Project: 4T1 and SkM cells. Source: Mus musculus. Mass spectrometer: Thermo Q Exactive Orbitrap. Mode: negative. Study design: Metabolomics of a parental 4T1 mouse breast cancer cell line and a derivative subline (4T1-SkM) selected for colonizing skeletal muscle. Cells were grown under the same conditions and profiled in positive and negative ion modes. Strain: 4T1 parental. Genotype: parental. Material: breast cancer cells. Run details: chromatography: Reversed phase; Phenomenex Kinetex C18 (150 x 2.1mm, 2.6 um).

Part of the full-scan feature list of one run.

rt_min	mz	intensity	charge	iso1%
0.06	136.050	1.2e5	-	-
0.24	136.050	1.3e5	-	-
0.54	174.946	4.0e5	-	-
0.54	164.956	2.9e5	-	-
0.56	196.894	1.4e6	-	-
0.56	197.894	1.6e5	-	-
0.56	134.893	2.9e6	-	-
0.56	136.890	9.1e5	-	-
0.56	133.013	6.9e5	1	4
0.56	135.894	3.2e5	-	-
0.56	137.891	1.3e5	-	-
0.58	184.985	7.0e5	-	-
0.58	259.022	4.7e5	-	-
0.58	132.899	1.4e5	-	-
0.58	282.962	1.1e5	-	-
0.59	356.999	2.5e5	-	-
0.59	254.913	1.5e5	-	-
0.59	610.800	1.3e5	-	-
0.59	142.974	3.1e5	-	-
0.59	136.050	1.5e5	-	-
0.59	147.048	1.1e5	-	-
0.60	128.034	1.9e5	-	-
0.60	512.822	1.6e5	-	-
0.61	791.321	2.6e5	1	15
0.61	424.966	1.8e5	-	-
0.61	671.943	1.2e5	-	-
0.62	292.923	2.9e7	1	0
0.62	176.935	2.8e7	1	0
0.62	78.958	1.7e7	-	-
0.62	390.900	1.1e7	1	1
0.62	488.877	4.9e6	1	1
0.62	586.854	2.6e6	-	-
0.62	146.045	2.0e6	-	-
0.62	684.831	1.4e6	-	-
0.62	158.924	1.2e6	-	-
0.62	229.011	1.1e6	-	-
0.62	186.964	7.6e5	-	-
0.62	782.808	5.7e5	-	-
0.62	326.989	4.9e5	1	5
0.62	142.974	4.8e5	-	-
0.62	880.786	2.6e5	-	-
0.62	76.987	2.5e5	-	-
0.62	840.310	2.3e5	1	15
0.62	742.333	2.2e5	-	-
0.62	289.033	1.5e5	-	-
0.62	84.008	1.2e5	-	-
0.62	588.859	1.2e5	-	-
0.62	96.968	1.5e8	1	0
0.62	194.946	6.9e7	1	0
0.62	132.945	2.5e7	1	0
0.62	88.987	2.8e6	1	2
0.62	132.029	1.3e6	-	-
0.62	97.972	2.1e5	-	-
0.62	72.992	2.0e5	-	-
0.62	573.966	1.8e5	-	-
0.62	280.036	1.7e5	-	-
0.62	244.022	1.6e5	-	-
0.62	889.298	1.5e5	-	-
0.62	100.003	1.5e5	-	-
0.63	412.882	3.8e6	-	-
0.63	314.905	3.6e6	-	-
0.63	510.859	1.7e6	-	-
0.63	168.042	1.4e5	-	-
0.63	154.927	1.1e7	-	-
0.63	216.928	5.6e6	-	-
0.63	156.924	3.9e6	-	-
0.63	212.886	3.2e6	-	-
0.63	274.887	2.9e6	-	-
0.63	198.917	8.8e5	-	-
0.63	276.884	8.3e5	-	-
0.63	136.917	7.4e5	-	-
0.63	252.905	4.1e5	-	-
0.63	250.861	4.1e5	-	-
0.63	138.914	1.9e5	-	-
0.64	214.883	2.1e6	-	-
0.64	330.801	1.4e6	-	-
0.64	328.804	1.0e6	-	-
0.64	332.798	6.1e5	-	-
0.64	439.721	2.6e5	-	-
0.64	469.699	2.1e5	-	-
0.64	284.916	2.1e5	-	-
0.64	588.659	1.8e5	-	-
0.64	429.729	1.6e5	-	-
0.64	411.740	1.3e5	-	-
0.64	499.676	2.3e5	-	-
0.64	440.720	2.2e5	-	-
0.64	497.679	2.1e5	-	-
0.64	448.716	2.1e5	-	-
0.64	556.637	1.4e5	-	-
0.65	390.757	5.4e5	-	-
0.65	544.624	2.9e5	-	-
0.65	514.645	1.9e5	-	-
0.65	224.912	1.9e5	-	-
0.65	455.689	1.7e5	-	-
0.65	575.600	1.5e5	-	-
0.65	517.642	1.5e5	-	-
0.65	571.606	1.1e5	-	-
0.65	92.927	6.8e7	-	-
0.65	94.924	4.5e7	-	-
0.65	268.801	1.1e7	-	-
0.65	96.921	7.7e6	-	-
0.65	270.798	7.0e6	-	-
0.65	150.886	6.9e6	-	-
0.65	266.804	6.9e6	-	-
0.65	152.883	6.9e6	-	-
0.65	210.842	4.7e6	-	-
0.65	208.845	3.4e6	-	-
0.65	326.760	2.9e6	-	-
0.65	328.757	2.2e6	-	-
0.65	212.839	2.2e6	-	-
0.65	154.880	2.2e6	-	-
0.65	272.795	2.0e6	-	-
0.65	336.789	1.6e6	-	-
0.65	324.763	1.5e6	-	-
0.65	384.719	1.4e6	-	-
0.65	386.716	1.3e6	-	-
0.65	502.633	1.1e6	-	-
0.65	338.785	1.0e6	-	-
0.65	444.674	1.0e6	-	-
0.65	334.792	9.9e5	-	-
0.65	236.866	9.5e5	-	-
0.65	442.677	9.2e5	-	-
0.65	560.591	9.2e5	1	14
0.65	388.760	9.1e5	-	-
0.65	504.630	9.0e5	-	-
0.65	330.754	8.8e5	-	-
0.65	394.747	8.4e5	-	-
0.65	80.973	8.0e5	-	-
0.65	500.636	7.9e5	1	26
0.65	452.706	7.8e5	-	-
0.65	446.671	7.3e5	-	-
0.65	454.703	7.2e5	-	-
0.65	352.783	7.2e5	-	-
0.65	388.713	7.0e5	-	-
0.65	382.721	6.7e5	-	-
0.65	558.594	6.7e5	-	-
0.65	410.742	6.7e5	-	-
0.65	294.825	6.6e5	-	-
0.65	222.915	6.1e5	-	-
0.65	396.744	6.0e5	-	-
0.65	386.763	5.8e5	-	-
0.65	284.775	5.8e5	-	-
0.65	468.700	5.6e5	-	-
0.65	470.698	5.1e5	-	-
0.65	528.656	5.1e5	1	21
0.65	512.662	5.0e5	-	-
0.65	510.665	4.8e5	-	-
0.65	440.680	4.7e5	-	-
0.65	214.836	4.5e5	-	-
0.65	526.659	4.4e5	-	-
0.65	412.739	4.3e5	-	-
0.65	392.752	4.3e5	-	-
0.65	286.772	4.2e5	-	-
0.65	564.586	4.1e5	-	-
0.65	282.778	4.1e5	-	-
0.65	568.624	4.0e5	-	-
0.65	408.745	3.9e5	-	-
0.65	485.666	3.6e5	-	-
0.65	82.970	3.6e5	-	-
0.65	456.700	3.5e5	-	-
0.65	354.780	3.5e5	-	-
0.65	586.615	3.5e5	1	36
0.65	450.710	3.5e5	-	-
0.65	486.665	3.3e5	-	-
0.65	618.550	3.3e5	-	-
0.65	506.627	3.2e5	-	-
0.65	794.424	3.1e5	-	-
0.65	484.668	2.9e5	-	-
0.65	620.547	2.8e5	-	-
0.65	280.874	2.8e5	-	-
0.65	644.574	2.8e5	1	28
0.65	448.668	2.7e5	-	-
0.65	508.669	2.7e5	-	-
0.65	342.734	2.7e5	-	-
0.65	332.751	2.7e5	-	-
0.65	543.625	2.6e5	-	-
0.65	446.719	2.6e5	-	-
0.65	427.708	2.6e5	-	-
0.65	398.741	2.6e5	-	-
0.65	515.645	2.5e5	-	-
0.65	466.704	2.5e5	-	-
0.65	340.830	2.5e5	-	-
0.65	545.623	2.5e5	1	51
0.65	397.730	2.5e5	-	-
0.65	426.708	2.4e5	-	-
0.65	398.728	2.4e5	-	-
0.65	487.664	2.4e5	1	51
0.65	344.731	2.4e5	-	-
0.65	338.833	2.3e5	-	-
0.65	498.639	2.3e5	-	-
0.65	472.694	2.3e5	-	-
0.65	513.647	2.2e5	-	-
0.65	380.740	2.2e5	-	-
0.65	792.426	2.2e5	-	-
0.65	379.742	2.1e5	-	-
0.65	504.678	2.1e5	-	-
0.65	642.577	2.1e5	-	-
0.65	468.678	2.1e5	-	-
0.65	400.692	2.1e5	-	-
0.65	352.800	2.1e5	-	-
